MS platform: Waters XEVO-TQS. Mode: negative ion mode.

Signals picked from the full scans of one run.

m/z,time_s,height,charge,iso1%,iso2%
137.128,755,6.7e5,-,-,-
216.450,755,6.7e5,-,-,-
336.868,755,6.3e5,-,-,-
66.125,755,5.4e5,-,-,-
106.909,755,4.8e5,-,-,-
223.237,755,4.0e5,-,-,-
197.052,757,1.5e6,-,-,-
65.933,757,9.9e5,-,-,-
141.353,757,6.7e5,-,-,-
232.967,757,6.3e5,-,-,-
304.796,757,4.5e5,-,-,-
205.631,757,3.0e5,-,-,-
117.089,760,3.2e6,-,-,-
196.476,760,1.1e6,-,-,-
155.182,760,1.1e6,-,-,-
196.796,760,8.5e5,-,-,-
220.996,760,8.1e5,-,-,-
173.941,760,7.7e5,-,-,-
96.089,760,7.1e5,-,-,-
208.640,760,3.9e5,-,-,-
98.650,760,3.5e5,-,-,-
258.703,760,3.5e5,-,-,-
175.221,763,1.4e6,-,-,-
216.835,763,1.4e6,-,-,-
220.804,763,9.0e5,-,-,-
179.062,763,7.0e5,-,-,-
156.847,765,6.8e5,-,-,-
174.709,765,6.5e5,-,-,-
259.023,765,3.8e5,-,-,-
117.153,768,2.8e6,-,-,-
117.217,768,1.9e6,-,-,-
140.649,768,1.3e6,-,-,-
167.154,768,1.2e6,-,-,-
174.005,768,1.2e6,-,-,-
254.990,768,1.0e6,-,-,-
336.420,768,8.8e5,-,-,-
257.999,768,7.8e5,-,-,-
67.598,768,6.0e5,-,-,-
67.854,768,5.3e5,-,-,-
175.669,768,4.5e5,-,-,-
